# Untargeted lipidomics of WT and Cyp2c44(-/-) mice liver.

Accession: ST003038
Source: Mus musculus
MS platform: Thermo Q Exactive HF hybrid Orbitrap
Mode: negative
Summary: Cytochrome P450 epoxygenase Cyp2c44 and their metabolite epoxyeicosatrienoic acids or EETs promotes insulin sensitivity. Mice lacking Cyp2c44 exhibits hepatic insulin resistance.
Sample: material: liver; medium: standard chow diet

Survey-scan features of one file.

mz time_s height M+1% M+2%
455.303 400 7.5e5 - -
423.253 400 5.5e5 - -
371.282 400 5.3e5 - -
872.532 400 3.8e5 62 -
429.176 400 2.9e5 - -
489.299 400 2.5e5 - -
483.297 400 2.4e5 - -
982.521 400 1.8e5 - -
894.503 400 1.2e5 - -
233.103 400 1.0e5 - -
391.242 401 1.1e6 - -
481.300 401 6.7e5 - -
491.279 401 5.7e5 - -
427.307 401 4.5e5 - -
685.523 401 3.7e5 - -
711.540 401 3.4e5 - -
393.240 401 3.3e5 - -
518.298 401 2.3e5 - -
469.427 401 1.7e5 - -
477.396 401 1.6e5 - -
450.272 401 1.6e5 - -
887.513 401 1.1e5 - -
629.457 401 1.1e5 - -
412.316 402 4.9e5 - -
661.375 402 3.6e5 - -
649.395 402 1.5e5 - -
684.435 402 1.4e5 - -
257.067 402 1.3e5 - -
475.220 402 1.3e5 - -
297.172 402 1.2e5 - -
441.324 402 1.1e5 - -
241.145 402 1.1e5 - -
680.519 402 1.1e5 - -
483.334 403 1.1e6 - -
501.308 403 6.5e5 - -
545.399 403 3.2e5 - -
572.417 403 2.0e5 - -
605.370 403 1.7e5 - -
239.129 403 1.2e5 - -
698.529 403 9.9e4 - -
351.255 404 1.2e6 21 -
405.175 404 9.9e5 - -
881.499 404 6.0e5 62 -
409.370 404 5.9e5 - -
732.447 404 5.7e5 - -
476.287 404 4.2e5 - -
457.282 404 3.0e5 - -
491.315 404 2.9e5 - -
265.149 404 2.3e5 - -
447.252 404 2.3e5 - -
411.386 404 1.8e5 - -
507.311 404 1.7e5 - -
581.515 404 1.7e5 - -
517.296 404 1.5e5 - -
673.412 404 1.5e5 - -
499.364 404 1.5e5 - -
524.477 404 1.4e5 - -
605.479 404 1.2e5 - -
468.415 404 1.2e5 - -
211.098 404 1.0e5 - -
325.276 405 9.6e5 - -
436.321 405 9.2e5 26 -
722.463 405 3.0e5 49 -
784.479 405 2.8e5 - -
517.404 405 1.9e5 - -
200.120 405 1.1e5 - -
646.427 406 1.2e6 - -
362.156 406 7.6e5 - -
656.397 406 2.4e5 - -
540.473 406 1.6e5 - -
951.543 406 1.1e5 - -
668.393 408 1.8e5 - -
468.378 408 1.4e5 - -
439.380 409 1.0e6 29 -
760.478 409 7.5e5 - -
477.305 409 6.8e5 - -
423.313 409 3.4e5 - -
439.344 409 1.5e5 - -
357.302 409 1.2e5 - -
451.344 409 1.1e5 - -
760.520 410 7.3e5 - -
497.313 410 3.8e5 - -
537.306 410 2.3e5 - -
918.575 410 1.7e5 - -
522.461 410 1.4e5 - -
407.319 410 1.2e5 - -
491.411 411 7.5e5 34 -
553.484 411 4.9e5 42 -
816.542 411 4.3e5 - -
367.250 411 1.5e5 - -
569.295 411 1.3e5 - -
550.457 411 1.2e5 - -
642.379 411 1.2e5 - -
735.543 411 1.0e5 - -
341.234 411 9.7e4 - -
475.284 412 1.0e6 - -
327.255 412 7.3e5 - -
931.521 412 6.9e5 47 -
502.303 412 4.6e5 - -
510.357 412 4.4e5 38 -
477.281 412 2.8e5 - -
471.258 412 2.1e5 - -
553.301 412 1.6e5 - -
547.275 412 1.3e5 - -
469.260 412 1.1e5 - -
274.102 412 9.4e4 - -
657.417 413 2.4e5 - -
573.430 413 1.2e5 - -
850.547 415 6.9e5 51 -
421.370 415 4.6e5 - -
393.243 415 4.2e5 - -
914.542 415 3.8e5 47 29
681.423 415 2.7e5 - -
754.468 415 2.4e5 - -
420.261 415 2.0e5 - -
395.239 415 1.4e5 - -
225.114 415 1.2e5 - -
365.138 415 1.2e5 - -
399.349 415 1.1e5 - -
463.344 416 1.1e6 - -
305.250 416 8.4e5 - -
431.191 416 5.1e5 - -
385.297 416 2.5e5 - -
671.393 416 1.8e5 - -
880.538 416 1.6e5 - -
525.382 416 1.3e5 - -
698.415 416 1.2e5 - -
269.213 416 9.2e4 - -
681.402 418 9.6e5 59 -
459.362 418 5.5e5 - -
890.545 419 5.0e5 48 -
735.376 419 3.6e5 - -
664.456 420 1.2e6 48 -
826.487 420 1.1e6 47 -
722.504 420 1.0e6 54 -
425.402 420 9.6e5 30 -
505.427 420 7.0e5 - -
874.548 420 6.4e5 45 -
439.307 420 5.7e5 - -
635.452 420 5.5e5 - -
483.443 420 4.0e5 - -
679.551 420 3.7e5 - -
575.374 420 3.4e5 - -
395.281 420 3.4e5 - -
697.418 420 2.8e5 - -
231.124 420 1.7e5 - -
215.129 420 1.4e5 - -
497.422 421 1.0e6 - -
820.515 421 8.7e5 57 -
521.457 421 7.4e5 - -
495.333 421 7.4e5 - -
830.520 421 6.9e5 54 -
451.380 421 6.5e5 30 -
505.346 421 6.4e5 - -
666.430 421 5.9e5 - -
852.503 421 5.7e5 47 -
479.338 421 4.3e5 - -
837.514 421 4.3e5 - -
563.467 421 3.9e5 - -
451.308 421 3.0e5 - -
379.286 421 2.9e5 - -
639.410 421 2.4e5 - -
866.557 421 1.8e5 - -
403.286 422 7.2e5 - -
862.510 422 5.8e5 52 -
699.433 422 4.5e5 - -
792.483 422 4.1e5 - -
535.437 423 1.0e6 39 -
681.424 423 8.8e5 37 -
229.108 423 7.3e5 - -
313.276 423 4.9e5 - -
826.526 423 3.5e5 - -
457.318 423 3.1e5 - -
575.469 423 2.4e5 - -
445.245 423 2.2e5 - -
767.605 423 1.7e5 - -
649.432 424 1.2e6 45 -
635.417 424 1.1e6 34 22
507.442 424 9.7e5 30 -
595.494 424 9.4e5 45 -
683.437 424 9.4e5 44 -
836.509 424 9.2e5 - -
651.448 424 9.2e5 36 -
577.483 424 9.2e5 35 -
651.521 424 8.2e5 41 -
331.141 424 8.0e5 - -
265.148 424 8.0e5 - -
579.499 424 7.9e5 - -
377.273 424 7.8e5 - -
607.495 424 7.7e5 43 -
838.524 424 7.7e5 42 -
375.167 424 7.6e5 - -
854.519 424 7.6e5 43 -
475.327 424 7.4e5 - -
667.442 424 7.4e5 - -
581.479 424 7.3e5 44 -
637.505 424 7.3e5 34 -
746.498 424 7.2e5 46 -
345.156 424 7.1e5 - -
625.504 424 6.9e5 34 -
329.161 424 6.8e5 - -
419.193 424 6.7e5 - -
509.329 424 6.5e5 - -
387.203 424 6.4e5 - -
587.432 424 6.3e5 - -
311.170 424 6.2e5 - -
555.463 424 6.2e5 40 -
403.198 424 6.1e5 - -
393.265 424 6.1e5 - -
417.287 424 5.8e5 - -
411.349 424 5.7e5 - -
665.536 424 5.6e5 54 -
425.365 424 5.5e5 - -
681.530 424 5.4e5 - -
667.515 424 5.2e5 - -
361.151 424 5.1e5 - -
359.172 424 5.0e5 - -
653.535 424 4.9e5 50 -
569.479 424 4.9e5 - -
635.525 424 4.8e5 54 -
667.551 424 4.7e5 48 -
594.482 424 4.7e5 - -
381.338 424 4.7e5 - -
325.185 424 4.7e5 - -
709.562 424 4.6e5 - -
621.510 424 4.6e5 - -
373.151 424 4.6e5 - -
389.183 424 4.6e5 - -
433.209 424 4.5e5 - -
373.187 424 4.4e5 - -
429.286 424 4.3e5 - -
391.162 424 4.2e5 - -
347.172 424 4.2e5 - -
317.161 424 4.2e5 - -
481.393 424 4.2e5 - -
802.490 424 4.2e5 - -
401.182 424 4.2e5 - -
343.140 424 4.2e5 - -
467.374 424 4.2e5 - -
415.198 424 4.1e5 - -
721.563 424 4.0e5 - -
417.178 424 4.0e5 - -
597.509 424 4.0e5 - -
313.130 424 4.0e5 - -
523.472 424 3.9e5 - -
421.297 424 3.9e5 - -
333.156 424 3.9e5 - -
483.333 424 3.9e5 - -
359.136 424 3.9e5 - -
435.188 424 3.9e5 - -
881.498 424 3.9e5 68 -
329.125 424 3.9e5 - -
403.162 424 3.9e5 - -
357.156 424 3.9e5 - -
391.199 424 3.8e5 - -
459.224 424 3.8e5 - -
343.177 424 3.8e5 - -
365.270 424 3.8e5 - -
375.203 424 3.8e5 - -
285.098 424 3.8e5 - -
315.109 424 3.7e5 - -
649.541 424 3.7e5 - -
498.425 424 3.7e5 - -
347.136 424 3.7e5 - -
293.249 424 3.6e5 - -
477.234 424 3.6e5 - -
377.183 424 3.6e5 - -
333.120 424 3.5e5 - -
339.291 424 3.5e5 - -
877.509 424 3.5e5 - -
369.302 424 3.5e5 - -
475.219 424 3.5e5 - -
315.182 424 3.4e5 - -
707.547 424 3.4e5 - -
457.282 424 3.4e5 - -
371.172 424 3.3e5 - -
723.578 424 3.3e5 - -
651.410 424 3.3e5 - -
663.521 424 3.2e5 - -
441.323 424 3.2e5 - -
453.359 424 3.2e5 - -
641.499 424 3.2e5 - -
633.437 424 3.1e5 - -
427.344 424 3.1e5 - -
669.531 424 3.1e5 - -
419.229 424 3.1e5 - -
473.283 424 3.1e5 - -
417.214 424 3.1e5 - -
725.557 424 3.1e5 - -
639.520 424 3.1e5 - -
405.177 424 3.0e5 - -
293.179 424 3.0e5 - -
387.167 424 3.0e5 - -
695.547 424 3.0e5 - -
447.224 424 2.9e5 - -
583.495 424 2.9e5 - -
856.535 424 2.9e5 - -
429.213 424 2.9e5 - -
309.174 424 2.9e5 - -
271.083 424 2.9e5 - -
413.182 424 2.9e5 - -
739.573 424 2.8e5 - -
399.166 424 2.8e5 - -
423.351 424 2.8e5 - -
289.093 424 2.8e5 - -
441.360 424 2.7e5 - -
695.583 424 2.7e5 - -
691.552 424 2.6e5 - -
461.204 424 2.6e5 - -
447.188 424 2.5e5 - -
363.167 424 2.5e5 - -
683.546 424 2.5e5 - -
619.494 424 2.5e5 - -
353.307 424 2.4e5 - -
357.193 424 2.4e5 - -
275.150 424 2.3e5 - -
765.589 424 2.3e5 - -
427.307 424 2.3e5 - -
319.265 424 2.3e5 - -
405.213 424 2.2e5 - -
243.160 424 2.2e5 - -
535.472 424 2.2e5 - -
361.188 424 2.2e5 - -
341.270 426 1.2e6 - -
898.549 426 6.0e5 59 -
770.498 426 5.7e5 47 -
828.502 426 5.6e5 - -
744.483 426 5.5e5 - -
667.479 426 5.5e5 - -
772.514 426 5.1e5 - -
497.350 426 4.8e5 - -
549.453 426 4.6e5 - -
465.396 426 4.3e5 - -
431.229 426 3.8e5 - -
647.418 426 3.6e5 - -
591.499 426 3.1e5 - -
463.220 426 3.1e5 - -
297.154 426 3.0e5 - -
331.177 426 2.9e5 - -
445.209 426 2.8e5 - -
435.224 426 2.7e5 - -
887.513 426 2.5e5 - -
846.515 426 2.5e5 - -
449.204 426 2.4e5 - -
681.457 426 1.9e5 - -
825.472 427 1.1e6 - -
623.415 427 7.2e5 - -
896.529 427 3.0e5 - -
842.518 427 2.1e5 - -
950.533 428 3.8e5 - -
873.515 428 2.8e5 - -
734.504 429 2.9e5 - -
858.477 429 2.2e5 - -
619.421 430 5.4e5 - -
738.473 430 4.3e5 - -
900.564 430 2.9e5 - -
280.237 430 1.2e5 - -
863.488 431 1.1e6 55 -
810.494 431 1.1e6 51 -
439.417 431 8.9e5 30 -
814.525 431 6.1e5 46 -
653.384 431 4.4e5 - -
639.405 431 4.2e5 - -
473.377 431 3.0e5 - -
981.520 431 2.7e5 55 -
754.467 431 2.7e5 - -
764.488 431 1.9e5 - -
723.542 431 1.4e5 - -
451.326 432 9.5e5 33 -
307.265 432 8.2e5 - -
507.442 432 7.7e5 - -
808.478 432 6.4e5 47 -
693.495 432 1.8e5 - -
519.442 432 1.5e5 - -
804.509 434 9.3e5 50 -
214.969 434 6.5e5 - -
915.524 434 3.0e5 - -
293.179 434 2.7e5 - -
202.951 434 1.9e5 - -
489.358 434 1.8e5 - -
341.125 434 1.1e5 - -
789.472 435 9.5e5 51 -
370.279 435 3.8e5 - -
732.426 435 2.8e5 - -
227.129 435 1.4e5 - -
609.510 436 1.2e6 - -
812.510 436 8.9e5 46 -
623.526 436 6.0e5 38 -
397.297 436 5.9e5 - -
565.520 436 5.2e5 47 -
383.354 436 3.1e5 - -
439.344 436 3.1e5 - -
354.274 436 2.7e5 - -
239.093 436 2.6e5 - -
213.114 436 2.5e5 - -
633.510 436 2.3e5 - -
511.473 436 2.3e5 - -
711.578 436 2.3e5 - -
636.529 436 2.2e5 - -
549.490 436 2.1e5 - -
